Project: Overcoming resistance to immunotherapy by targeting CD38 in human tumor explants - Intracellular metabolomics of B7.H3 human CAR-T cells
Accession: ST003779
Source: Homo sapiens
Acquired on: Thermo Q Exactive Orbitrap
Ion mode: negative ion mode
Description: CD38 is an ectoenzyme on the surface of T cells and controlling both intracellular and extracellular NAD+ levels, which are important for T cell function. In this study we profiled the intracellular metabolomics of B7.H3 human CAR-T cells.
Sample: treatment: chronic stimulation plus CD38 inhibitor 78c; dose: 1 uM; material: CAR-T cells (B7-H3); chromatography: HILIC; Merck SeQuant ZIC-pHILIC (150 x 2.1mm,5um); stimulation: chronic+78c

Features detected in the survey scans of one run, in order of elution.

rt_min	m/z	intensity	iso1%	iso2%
0.51	200.094	2.0e5	-	-
0.51	135.067	2.0e5	-	-
0.51	205.073	1.8e5	-	-
0.51	225.089	1.8e5	-	-
0.51	140.046	1.6e5	-	-
0.51	193.073	1.6e5	-	-
0.67	132.056	1.5e6	-	-
0.67	145.052	1.4e6	-	-
0.67	121.052	1.1e6	-	-
0.67	148.051	9.9e5	-	-
0.67	122.036	9.4e5	-	-
0.67	163.062	9.2e5	-	-
0.67	136.051	8.9e5	-	-
0.67	171.067	6.7e5	-	-
0.67	175.062	6.6e5	-	-
0.67	159.067	5.4e5	-	-
0.67	118.041	4.8e5	-	-
0.67	108.020	4.7e5	-	-
0.67	147.067	4.3e5	-	-
0.67	162.067	4.0e5	-	-
0.67	149.047	4.0e5	-	-
0.67	189.078	3.8e5	-	-
0.67	150.067	3.7e5	-	-
0.67	130.041	3.6e5	-	-
0.67	187.062	3.6e5	-	-
0.67	202.073	3.5e5	-	-
0.67	186.078	3.4e5	-	-
0.67	177.078	3.3e5	-	-
0.67	95.025	3.3e5	-	-
0.67	125.035	3.1e5	-	-
0.67	152.046	3.1e5	-	-
0.67	166.062	3.0e5	-	-
0.67	121.041	3.0e5	-	-
0.67	179.057	2.8e5	-	-
0.67	135.067	2.7e5	-	-
0.67	216.089	2.5e5	-	-
0.67	160.063	2.5e5	-	-
0.67	173.083	2.4e5	-	-
0.67	201.078	2.2e5	-	-
0.67	191.057	2.2e5	-	-
0.67	190.073	2.2e5	-	-
0.67	225.089	2.1e5	-	-
0.67	193.073	2.1e5	-	-
0.67	138.067	2.0e5	-	-
0.67	140.046	2.0e5	-	-
0.67	178.062	1.9e5	-	-
0.67	205.073	1.9e5	-	-
0.67	146.072	1.8e5	-	-
0.67	188.057	1.8e5	-	-
0.67	203.057	1.6e5	-	-
0.85	133.041	2.2e5	-	-
0.89	131.036	1.5e6	-	-
0.89	148.051	1.4e6	-	-
0.89	163.062	1.3e6	-	-
0.89	122.036	1.2e6	-	-
0.89	171.067	1.2e6	-	-
0.89	136.051	1.1e6	-	-
0.89	175.062	9.5e5	-	-
0.89	157.052	9.4e5	-	-
0.89	118.041	8.8e5	-	-
0.89	159.067	8.8e5	-	-
0.89	133.052	8.2e5	-	-
0.89	147.067	7.0e5	-	-
0.89	189.078	6.6e5	-	-
0.89	130.041	6.4e5	-	-
0.89	162.067	6.1e5	-	-
0.89	202.073	6.1e5	-	-
0.89	150.067	6.1e5	-	-
0.89	186.078	5.5e5	-	-
0.89	108.020	5.4e5	-	-
0.89	177.078	5.1e5	-	-
0.89	187.062	5.1e5	-	-
0.89	198.078	5.0e5	-	-
0.89	149.047	4.9e5	-	-
0.89	124.051	4.8e5	-	-
0.89	161.047	4.6e5	-	-
0.89	135.067	4.4e5	-	-
0.89	179.057	4.4e5	-	-
0.89	172.063	4.3e5	-	-
0.89	173.083	4.3e5	-	-
0.89	200.094	3.9e5	-	-
0.89	166.062	3.9e5	-	-
0.89	216.089	3.8e5	-	-
0.89	160.063	3.7e5	-	-
0.89	152.046	3.7e5	-	-
0.89	160.051	3.7e5	-	-
0.89	95.025	3.6e5	-	-
0.89	138.067	3.6e5	-	-
0.89	125.035	3.6e5	-	-
0.89	92.025	3.3e5	-	-
0.89	225.089	3.3e5	-	-
0.89	144.056	3.3e5	-	-
0.89	121.041	3.3e5	-	-
0.89	164.046	3.3e5	-	-
0.89	201.078	3.2e5	-	-
0.89	184.062	3.1e5	-	-
0.89	146.072	3.1e5	-	-
0.89	97.040	3.1e5	-	-
0.89	190.073	2.9e5	-	-
0.89	228.089	2.9e5	-	-
0.89	210.078	2.9e5	-	-
0.89	193.073	2.8e5	-	-
0.89	191.057	2.7e5	-	-
0.89	174.067	2.6e5	-	-
0.89	212.094	2.6e5	-	-
0.89	140.046	2.6e5	-	-
0.89	191.094	2.5e5	-	-
0.89	178.062	2.5e5	-	-
0.89	205.073	2.4e5	-	-
0.89	255.100	2.4e5	-	-
0.89	151.062	2.3e5	-	-
0.89	113.035	2.3e5	-	-
0.89	139.051	2.2e5	-	-
0.89	135.056	2.2e5	-	-
0.89	203.094	2.2e5	-	-
0.89	185.083	2.1e5	-	-
0.89	230.104	2.1e5	-	-
0.89	243.100	2.1e5	-	-
0.89	188.057	2.1e5	-	-
0.89	161.083	2.0e5	-	-
0.89	218.068	2.0e5	-	-
0.89	199.062	2.0e5	-	-
0.89	134.072	2.0e5	-	-
0.89	108.056	1.9e5	-	-
0.89	174.078	1.9e5	-	-
0.89	154.062	1.9e5	-	-
0.89	127.051	1.9e5	-	-
0.89	204.089	1.9e5	-	-
0.89	138.031	1.9e5	-	-
0.89	183.067	1.9e5	-	-
0.89	215.105	1.8e5	-	-
0.89	165.078	1.8e5	-	-
0.89	151.051	1.8e5	-	-
0.89	162.078	1.8e5	-	-
0.89	232.084	1.8e5	-	-
0.89	116.025	1.7e5	-	-
0.89	241.084	1.6e5	-	-
0.89	229.084	1.6e5	-	-
0.89	180.078	1.6e5	-	-
1.03	134.036	1.5e6	-	-
1.03	171.067	1.4e6	-	-
1.03	232.924	1.4e6	-	-
1.03	133.052	1.3e6	-	-
1.03	118.041	1.3e6	-	-
1.03	175.062	1.2e6	-	-
1.03	157.052	1.2e6	-	-
1.03	159.067	1.1e6	-	-
1.03	130.041	9.9e5	-	-
1.03	136.051	9.6e5	-	-
1.03	154.947	9.5e5	-	-
1.03	147.067	9.1e5	-	-
1.03	120.056	7.7e5	-	-
1.03	189.078	7.5e5	-	-
1.03	119.025	7.2e5	-	-
1.03	187.062	7.2e5	-	-
1.03	202.073	7.0e5	-	-
1.03	186.078	6.7e5	-	-
1.03	162.067	6.6e5	-	-
1.03	150.067	6.2e5	-	-
1.03	172.063	6.1e5	-	-
1.03	160.051	6.1e5	-	-
1.03	216.089	6.0e5	-	-
1.03	177.078	6.0e5	-	-
1.03	161.047	5.6e5	-	-
1.03	173.047	5.6e5	-	-
1.03	149.047	5.4e5	-	-
1.03	198.078	5.2e5	-	-
1.03	121.040	5.2e5	-	-
1.03	201.078	5.0e5	-	-
1.03	214.073	5.0e5	-	-
1.03	173.083	4.8e5	-	-
1.03	108.020	4.7e5	-	-
1.03	144.056	4.6e5	-	-
1.03	146.036	4.6e5	-	-
1.03	105.046	4.6e5	-	-
1.03	228.089	4.6e5	-	-
1.03	200.094	4.6e5	-	-
1.03	179.057	4.5e5	-	-
1.03	137.035	4.5e5	-	-
1.03	292.891	4.3e5	-	-
1.03	164.046	4.3e5	-	-
1.03	120.020	4.1e5	-	-
1.03	166.062	4.0e5	-	-
1.03	135.067	4.0e5	-	-
1.03	178.062	4.0e5	-	-
1.03	210.078	3.9e5	-	-
1.03	205.073	3.9e5	-	-
1.03	158.047	3.8e5	-	-
1.03	225.089	3.7e5	-	-
1.03	191.057	3.6e5	-	-
1.03	185.083	3.5e5	-	-
1.03	150.031	3.5e5	-	-
1.03	184.063	3.4e5	-	-
1.03	123.020	3.4e5	-	-
1.03	217.073	3.4e5	-	-
1.03	135.056	3.4e5	-	-
1.03	190.073	3.3e5	-	-
1.03	203.094	3.3e5	-	-
1.03	193.073	3.3e5	-	-
1.03	146.072	3.2e5	-	-
1.03	174.067	3.2e5	-	-
1.03	200.058	3.2e5	-	-
1.03	108.056	3.2e5	-	-
1.03	125.035	3.2e5	-	-
1.03	183.067	3.2e5	-	-
1.03	212.094	3.2e5	-	-
1.03	255.100	3.1e5	-	-
1.03	176.046	3.1e5	-	-
1.03	152.046	3.1e5	-	-
1.03	243.100	3.0e5	-	-
1.03	218.068	3.0e5	-	-
1.03	241.084	3.0e5	-	-
1.03	138.067	3.0e5	-	-
1.03	116.025	3.0e5	-	-
1.03	188.057	2.9e5	-	-
1.03	199.062	2.8e5	-	-
1.03	191.094	2.8e5	-	-
1.03	151.051	2.7e5	-	-
1.03	196.062	2.7e5	-	-
1.03	237.089	2.7e5	-	-
1.03	174.078	2.7e5	-	-
1.03	242.104	2.7e5	-	-
1.03	219.088	2.7e5	-	-
1.03	230.104	2.7e5	-	-
1.03	226.073	2.7e5	-	-
1.03	203.057	2.7e5	-	-
1.03	244.084	2.6e5	-	-
1.03	177.041	2.6e5	-	-
1.03	190.062	2.5e5	-	-
1.03	229.084	2.5e5	-	-
1.03	161.083	2.5e5	-	-
1.03	151.062	2.4e5	-	-
1.03	135.020	2.4e5	-	-
1.03	194.940	2.3e5	-	-
1.03	160.063	2.3e5	-	-
1.03	147.031	2.3e5	-	-
1.03	213.078	2.3e5	-	-
1.03	117.021	2.2e5	-	-
1.03	223.073	2.2e5	-	-
1.03	240.089	2.2e5	-	-
1.03	138.031	2.2e5	-	-
1.03	180.078	2.2e5	-	-
1.03	211.074	2.2e5	-	-
1.03	230.068	2.2e5	-	-
1.03	239.105	2.2e5	-	-
1.03	267.099	2.1e5	-	-
1.03	139.051	2.1e5	-	-
1.03	213.089	2.1e5	-	-
1.03	149.035	2.1e5	-	-
1.03	135.031	2.1e5	-	-
1.03	233.924	2.1e5	-	-
1.03	136.015	2.0e5	-	-
1.03	172.051	2.0e5	-	-
1.03	164.083	2.0e5	-	-
1.03	176.057	2.0e5	-	-
1.03	253.084	2.0e5	-	-
1.03	165.078	2.0e5	-	-
1.03	169.052	1.9e5	-	-
1.03	155.036	1.8e5	-	-
1.03	188.093	1.8e5	-	-
1.03	215.093	1.8e5	-	-
1.03	212.057	1.8e5	-	-
1.03	189.042	1.8e5	-	-
1.03	224.094	1.8e5	-	-
1.03	140.046	1.7e5	-	-
1.03	199.074	1.7e5	-	-
1.03	201.042	1.7e5	-	-
1.03	227.105	1.7e5	-	-
1.03	154.062	1.7e5	-	-
1.03	143.036	1.7e5	-	-
1.03	153.030	1.6e5	-	-
1.03	127.051	1.6e5	-	-
1.03	215.057	1.6e5	-	-
1.20	171.067	1.3e6	-	-
1.20	121.052	1.2e6	-	-
1.20	148.051	1.2e6	-	-
1.20	118.041	1.1e6	-	-
1.20	163.062	1.1e6	-	-
1.20	133.052	1.1e6	-	-
1.20	232.924	1.1e6	-	-
1.20	157.052	9.7e5	-	-
1.20	122.036	9.0e5	-	-
1.20	159.067	8.4e5	-	-
1.20	175.062	8.1e5	-	-
1.20	136.051	7.3e5	-	-
1.20	130.041	7.1e5	-	-
1.20	147.067	6.8e5	-	-
1.20	189.078	6.3e5	-	-
1.20	120.056	6.2e5	-	-
1.20	186.078	5.7e5	-	-
1.20	162.067	5.3e5	-	-
1.20	216.089	5.3e5	-	-
1.20	150.067	5.1e5	-	-
1.20	172.063	5.1e5	-	-
1.20	202.073	5.1e5	-	-
1.20	198.078	4.9e5	-	-
1.20	119.025	4.8e5	-	-
1.20	187.062	4.8e5	-	-
1.20	177.078	4.8e5	-	-
1.20	160.051	4.7e5	-	-
1.20	214.073	4.7e5	-	-
1.20	173.047	4.1e5	-	-
1.20	173.083	4.1e5	-	-
1.20	105.046	4.1e5	-	-
1.20	161.047	4.0e5	-	-
1.20	201.078	3.9e5	-	-
1.20	133.041	3.7e5	-	-
1.20	179.057	3.6e5	-	-
1.20	292.891	3.6e5	-	-
1.20	228.089	3.6e5	-	-
1.20	200.094	3.4e5	-	-
1.20	121.040	3.3e5	-	-
1.20	149.047	3.3e5	-	-
1.20	144.057	3.3e5	-	-
1.20	146.072	3.3e5	-	-
1.20	146.036	3.2e5	-	-
1.20	210.078	3.2e5	-	-
1.20	137.035	3.1e5	-	-
1.20	166.062	3.1e5	-	-
1.20	225.089	3.0e5	-	-
1.20	185.083	3.0e5	-	-
1.20	184.063	3.0e5	-	-
1.20	174.067	2.9e5	-	-
1.20	190.073	2.9e5	-	-
1.20	205.073	2.9e5	-	-
1.20	255.100	2.9e5	-	-
1.20	212.094	2.8e5	-	-
1.20	164.046	2.8e5	-	-
1.20	191.057	2.8e5	-	-
1.20	178.062	2.7e5	-	-
1.20	135.067	2.7e5	-	-
1.20	191.094	2.5e5	-	-
1.20	310.902	2.5e5	-	-
1.20	203.094	2.5e5	-	-
1.20	204.089	2.4e5	-	-
1.20	241.084	2.4e5	-	-
1.20	174.078	2.4e5	-	-
1.20	183.067	2.4e5	-	-
1.20	193.073	2.2e5	-	-
1.20	217.073	2.2e5	-	-
1.20	108.056	2.2e5	-	-
1.20	116.025	2.2e5	-	-
1.20	161.083	2.2e5	-	-
1.20	199.062	2.2e5	-	-
1.20	135.056	2.2e5	-	-
1.20	188.057	2.1e5	-	-
1.20	213.089	2.1e5	-	-
1.20	237.089	2.1e5	-	-
1.20	138.067	2.1e5	-	-
1.20	226.073	2.0e5	-	-
1.20	125.035	2.0e5	-	-
1.20	152.046	2.0e5	-	-
1.20	242.104	1.9e5	-	-
1.20	218.068	1.9e5	-	-
1.20	172.051	1.9e5	-	-
1.20	240.089	1.8e5	-	-
1.20	176.083	1.8e5	-	-
1.20	165.078	1.7e5	-	-
1.20	190.062	1.7e5	-	-
1.20	151.051	1.6e5	-	-
1.20	211.073	1.6e5	-	-
1.20	213.078	1.6e5	-	-
1.20	253.084	1.6e5	-	-
1.56	911.567	2.1e5	-	-
1.58	887.566	1.1e6	42	20
1.58	132.056	1.1e6	-	-
1.58	836.548	3.3e5	-	-
1.58	160.063	1.9e5	-	-
1.58	790.542	1.9e5	-	-
1.58	773.536	1.8e5	-	-
1.58	764.527	1.6e5	-	-
1.60	749.535	3.2e5	-	-
1.60	834.530	2.5e5	84	-
1.60	861.553	2.2e5	56	-
1.60	810.531	2.1e5	40	-
1.60	812.547	2.0e5	-	-
1.62	766.543	5.2e5	60	27
1.62	746.514	3.9e5	-	-
1.62	774.547	3.1e5	66	-
1.62	792.544	2.3e5	58	-
1.62	883.537	2.3e5	49	-
1.62	573.331	1.6e5	-	-
1.64	722.515	6.7e5	50	18
1.64	788.549	3.9e5	48	-
1.64	239.140	3.6e5	-	-
1.64	747.518	3.1e5	-	-
1.64	848.604	2.8e5	51	-
1.64	842.559	2.2e5	62	-
1.64	868.573	2.2e5	56	-
1.66	820.573	1.4e6	51	11
1.66	441.252	8.6e5	18	-
1.66	421.226	8.6e5	25	-
1.66	748.531	8.3e5	-	-
1.66	750.548	5.1e5	45	19
1.66	846.590	4.9e5	49	-
1.66	485.278	4.7e5	-	-
1.66	411.242	4.3e5	23	-
1.66	870.589	4.1e5	53	-
1.66	776.561	2.4e5	-	-
1.66	772.531	2.0e5	-	-
